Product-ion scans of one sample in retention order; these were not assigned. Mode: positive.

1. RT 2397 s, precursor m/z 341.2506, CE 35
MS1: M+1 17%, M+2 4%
147.1501 (20);
149.1611 (26);
161.0888 (21);
175.2247 (13);
187.1650 (11);
189.1600 (13);
211.1621 (12);
217.1597 (18);
231.2461 (18);
245.2247 (12);
247.2452 (46);
285.1951 (11);
305.2768 (27);
323.2774 (999)

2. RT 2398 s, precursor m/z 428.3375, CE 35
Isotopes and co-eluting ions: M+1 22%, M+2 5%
227.1426 (33);
233.0274 (19);
262.1276 (21);
268.7393 (21);
284.1317 (25);
309.3439 (193);
352.2766 (18);
354.2766 (19);
364.9380 (85);
370.9265 (50);
375.4494 (39);
381.9591 (50);
387.2613 (999);
392.1747 (33);
393.0019 (26);
397.3625 (31);
404.6903 (370);
406.0111 (18);
410.2248 (104);
411.1648 (88);
412.8324 (22);
418.7855 (67)

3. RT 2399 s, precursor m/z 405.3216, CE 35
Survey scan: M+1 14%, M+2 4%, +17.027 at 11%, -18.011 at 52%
255.3024 (14);
323.1364 (35);
341.2199 (999);
342.2304 (244);
343.1965 (65);
355.0281 (131);
356.3354 (37);
357.1550 (38);
358.3877 (60);
359.1174 (292);
360.1951 (78);
362.8442 (23);
363.8670 (18);
369.2319 (20);
372.4003 (18);
373.2619 (36);
374.4615 (17);
387.1662 (950);
388.2255 (60);
394.9139 (23);
395.7670 (15);
403.3547 (15)

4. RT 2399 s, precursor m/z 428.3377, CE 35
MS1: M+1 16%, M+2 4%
133.8635 (97);
200.0346 (137);
204.1550 (64);
232.0156 (58);
262.1908 (69);
293.0139 (63);
309.2164 (412);
323.0604 (72);
338.3561 (76);
341.2221 (76);
357.3585 (76);
365.2605 (270);
378.7797 (86);
383.4244 (82);
387.2365 (999);
392.1919 (146);
404.0879 (254);
404.9685 (690);
407.7898 (62);
410.3147 (675);
412.0276 (143);
413.4097 (68)

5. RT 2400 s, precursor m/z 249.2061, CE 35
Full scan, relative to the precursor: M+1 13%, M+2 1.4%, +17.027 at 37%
81.1158 (125);
84.9535 (36);
92.8811 (42);
99.9230 (58);
101.0278 (324);
113.1542 (175);
117.0122 (980);
119.0678 (34);
122.9698 (142);
147.1949 (46);
157.1711 (125);
158.9795 (151);
161.1646 (117);
174.9806 (636);
184.9172 (42);
191.1772 (104);
205.2072 (71);
207.0295 (88);
208.1188 (84);
213.2466 (103);
226.0725 (59);
231.1743 (999)

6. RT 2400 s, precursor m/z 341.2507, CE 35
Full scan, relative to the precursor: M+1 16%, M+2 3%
121.1591 (24);
147.1254 (13);
161.0358 (19);
175.0984 (13);
203.0617 (12);
217.0994 (18);
231.1756 (17);
245.1904 (11);
246.7876 (12);
305.3236 (22);
323.2323 (999)

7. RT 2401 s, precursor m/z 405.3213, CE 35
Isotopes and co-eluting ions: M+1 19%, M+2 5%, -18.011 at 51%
207.0281 (12);
323.3705 (19);
324.2873 (13);
326.8260 (12);
337.3218 (25);
341.2262 (999);
342.2285 (301);
343.2689 (88);
355.1125 (145);
355.9811 (46);
357.1007 (46);
359.0633 (470);
360.1096 (101);
362.7430 (48);
363.8325 (16);
365.0479 (27);
368.2297 (15);
369.2882 (52);
373.0393 (32);
387.0979 (979);
388.2583 (79);
389.2934 (21)

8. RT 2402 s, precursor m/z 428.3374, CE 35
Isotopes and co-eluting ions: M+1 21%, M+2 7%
254.7175 (43);
283.8545 (89);
309.2107 (151);
316.0727 (102);
336.2822 (41);
337.1634 (80);
341.3448 (77);
361.3887 (52);
365.3370 (53);
372.1540 (40);
379.3465 (51);
383.4287 (71);
387.3150 (999);
392.0808 (45);
393.1261 (50);
397.2827 (63);
404.1764 (248);
404.8557 (427);
410.1663 (390);
411.4163 (46);
413.2683 (77);
419.4530 (100)

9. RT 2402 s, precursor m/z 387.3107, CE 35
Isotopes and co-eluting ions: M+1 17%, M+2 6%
115.0816 (12);
119.0479 (146);
133.0406 (123);
135.0802 (999);
137.0263 (22);
151.0674 (179);
175.9217 (12);
369.3661 (15);
371.2454 (14);
378.2174 (14)

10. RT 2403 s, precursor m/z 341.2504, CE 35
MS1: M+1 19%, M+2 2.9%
135.1620 (37);
147.1143 (18);
149.1742 (15);
161.0514 (18);
173.1057 (10);
175.2141 (11);
217.1147 (16);
231.2088 (22);
245.2644 (16);
305.2798 (30);
323.2839 (999)

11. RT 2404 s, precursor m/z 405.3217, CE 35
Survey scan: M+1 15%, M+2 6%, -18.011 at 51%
153.1673 (15);
323.2164 (21);
341.2106 (999);
342.1934 (255);
343.3073 (57);
355.0607 (169);
356.2502 (54);
357.1378 (37);
359.0898 (372);
360.2535 (91);
362.8681 (40);
363.9955 (37);
365.0530 (27);
369.3809 (24);
373.1902 (37);
383.3426 (13);
386.1016 (74);
387.2248 (555);
388.3265 (37);
389.2206 (20);
394.7089 (32);
403.7316 (12)

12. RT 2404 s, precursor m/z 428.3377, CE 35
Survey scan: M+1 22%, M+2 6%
205.9537 (51);
243.0230 (38);
268.9566 (40);
309.2464 (60);
311.3322 (26);
314.6669 (46);
345.0876 (26);
359.0479 (34);
365.2409 (71);
369.3194 (30);
379.1313 (29);
381.0053 (49);
382.3935 (157);
387.1888 (999);
392.2578 (30);
397.4247 (73);
404.4391 (302);
405.0544 (193);
410.0856 (146);
411.1509 (119);
411.8822 (61);
417.3259 (27)

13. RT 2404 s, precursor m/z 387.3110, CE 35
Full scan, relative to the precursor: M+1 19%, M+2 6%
115.0770 (11);
119.0969 (140);
133.0937 (125);
135.0562 (999);
137.1059 (24);
151.0258 (190);
176.0335 (10);
369.3762 (16)

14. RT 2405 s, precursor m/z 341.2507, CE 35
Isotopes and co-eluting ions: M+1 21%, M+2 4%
147.1020 (15);
161.1672 (15);
163.1458 (11);
173.2183 (13);
175.1443 (14);
189.2210 (13);
203.1069 (13);
217.2065 (18);
231.2601 (17);
245.2584 (14);
285.2019 (11);
299.1711 (13);
305.2378 (27);
323.2245 (999)

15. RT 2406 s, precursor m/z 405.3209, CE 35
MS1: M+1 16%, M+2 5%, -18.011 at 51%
137.1552 (13);
247.1695 (13);
323.2526 (22);
325.0445 (18);
327.2654 (12);
341.2690 (999);
342.2523 (213);
343.2556 (46);
355.1394 (119);
356.2260 (43);
357.1438 (12);
358.4009 (25);
359.0731 (347);
360.0872 (106);
362.9916 (26);
365.0634 (17);
369.2246 (13);
371.2504 (12);
372.7597 (42);
385.2259 (19);
387.2998 (496);
388.1756 (23)

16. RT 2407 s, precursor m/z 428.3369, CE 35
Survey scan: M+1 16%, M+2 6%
234.0202 (34);
269.2381 (98);
303.1884 (52);
304.8939 (72);
325.1769 (43);
341.0178 (80);
345.0317 (42);
357.2121 (28);
382.2956 (182);
383.2024 (170);
386.7130 (94);
387.3742 (999);
393.2060 (110);
397.0998 (81);
404.1311 (253);
404.8104 (446);
408.2094 (118);
409.4654 (69);
410.2564 (310);
411.1647 (70);
415.8578 (50);
418.1514 (47)

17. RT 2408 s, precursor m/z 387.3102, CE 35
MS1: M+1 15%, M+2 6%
115.1432 (12);
119.0682 (140);
133.0475 (130);
135.0686 (999);
137.1098 (25);
151.0776 (172);
369.2681 (14);
371.0747 (11);
378.4301 (21)

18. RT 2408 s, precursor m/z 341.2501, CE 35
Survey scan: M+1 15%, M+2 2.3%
121.1281 (25);
147.1434 (15);
149.1854 (24);
161.1021 (12);
175.1689 (12);
187.0930 (11);
203.1725 (10);
217.1107 (15);
231.2502 (14);
245.2525 (11);
299.2622 (13);
305.2395 (23);
323.2592 (999)

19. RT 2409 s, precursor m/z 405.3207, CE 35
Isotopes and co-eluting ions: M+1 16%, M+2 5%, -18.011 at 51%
279.0799 (12);
322.7473 (18);
327.1876 (16);
337.2023 (22);
339.1881 (15);
341.2802 (999);
342.2360 (196);
343.1853 (32);
355.0776 (106);
356.0852 (41);
357.1458 (16);
359.0493 (363);
360.0900 (64);
362.8458 (34);
363.9295 (21);
365.0962 (37);
370.2724 (24);
372.9774 (30);
375.3886 (12);
385.9148 (100);
387.2515 (924);
388.2620 (48)

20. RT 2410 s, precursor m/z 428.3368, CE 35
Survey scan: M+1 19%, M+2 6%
232.2421 (70);
268.9641 (77);
297.3323 (70);
297.9982 (124);
302.0049 (110);
324.2265 (69);
326.3558 (85);
328.0040 (72);
347.0224 (74);
359.0274 (86);
366.2856 (84);
371.6931 (98);
379.1284 (269);
381.9605 (115);
383.1190 (248);
387.2480 (999);
404.0315 (296);
404.7247 (464);
409.7532 (164);
410.7511 (607);
412.1960 (121);
413.1813 (201)

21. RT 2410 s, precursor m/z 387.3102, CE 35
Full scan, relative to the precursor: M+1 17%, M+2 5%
119.0440 (134);
133.0621 (119);
135.0881 (999);
137.1193 (22);
151.0231 (181);
369.2509 (22);
371.2680 (11);
378.4629 (18)

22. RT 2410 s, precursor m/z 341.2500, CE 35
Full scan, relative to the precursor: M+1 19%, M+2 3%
149.1042 (18);
161.1786 (23);
173.1497 (10);
175.1292 (12);
203.2480 (11);
217.2204 (20);
231.2120 (18);
245.1715 (16);
247.2388 (50);
299.2251 (12);
305.3788 (16);
323.2464 (999)

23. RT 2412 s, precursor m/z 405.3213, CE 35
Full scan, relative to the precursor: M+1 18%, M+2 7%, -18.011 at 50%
155.0873 (13);
279.1590 (18);
323.3368 (20);
330.0056 (14);
337.2650 (17);
341.2578 (999);
342.2901 (220);
343.2954 (59);
355.1435 (159);
356.3659 (32);
359.1032 (458);
360.2249 (89);
362.9453 (36);
364.0265 (28);
365.2044 (23);
369.1844 (42);
373.2627 (27);
384.2828 (12);
387.2872 (547);
388.3416 (58);
389.2800 (12);
395.1595 (17)

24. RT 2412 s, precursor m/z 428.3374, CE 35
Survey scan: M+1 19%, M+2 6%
245.8703 (43);
295.3167 (38);
296.8229 (36);
298.2177 (34);
342.9519 (48);
347.1628 (110);
361.3570 (42);
365.1288 (125);
368.2925 (33);
379.1422 (35);
380.7902 (62);
382.3356 (41);
383.3748 (55);
385.7068 (35);
386.7074 (88);
387.3489 (999);
392.1917 (75);
396.0491 (44);
398.4654 (52);
402.1870 (34);
404.6785 (724);
410.3232 (184)

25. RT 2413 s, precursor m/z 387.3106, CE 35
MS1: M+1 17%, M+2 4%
115.0945 (13);
119.0870 (141);
133.1403 (130);
135.0503 (999);
137.1253 (26);
151.0702 (176);
175.8006 (15);
369.1505 (23)

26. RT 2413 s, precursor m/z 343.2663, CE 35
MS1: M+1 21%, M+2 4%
175.1860 (12);
247.1882 (20);
306.7122 (13);
307.3713 (34);
324.1304 (80);
325.2557 (999)

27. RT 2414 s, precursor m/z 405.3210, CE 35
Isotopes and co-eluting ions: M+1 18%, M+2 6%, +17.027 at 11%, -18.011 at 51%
323.2334 (19);
337.3113 (25);
341.1804 (999);
342.2766 (245);
343.2272 (45);
355.0282 (121);
356.1094 (28);
357.2164 (24);
359.0386 (367);
360.3031 (61);
362.8473 (26);
364.0787 (34);
369.2560 (35);
370.4123 (12);
373.2020 (23);
375.1196 (15);
384.9580 (18);
386.4243 (142);
387.2716 (714);
388.2899 (52);
389.1639 (19);
395.3643 (12)

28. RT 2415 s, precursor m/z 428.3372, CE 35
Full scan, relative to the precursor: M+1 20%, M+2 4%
241.1378 (72);
269.2045 (48);
269.9376 (62);
275.3361 (29);
309.2664 (80);
321.3172 (36);
327.2429 (50);
341.0834 (30);
364.1964 (31);
365.1233 (96);
367.7053 (45);
369.3329 (53);
379.1226 (124);
382.4672 (76);
384.1511 (29);
387.1572 (999);
397.0216 (118);
404.3712 (356);
405.1655 (186);
410.2456 (302);
411.9846 (83);
419.1517 (41)

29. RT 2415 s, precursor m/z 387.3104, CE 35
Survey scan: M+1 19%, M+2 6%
115.0292 (12);
119.1140 (126);
133.0969 (129);
135.0838 (999);
151.1080 (180);
369.2744 (28);
371.3285 (16)

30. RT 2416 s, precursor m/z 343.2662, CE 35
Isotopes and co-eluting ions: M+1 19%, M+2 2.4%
247.1706 (22);
307.1499 (50);
325.2784 (999)

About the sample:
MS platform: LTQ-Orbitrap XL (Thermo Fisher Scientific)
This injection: blank or medium control
Study: Physcomitrella patens metabolite analysis using stable isotopes
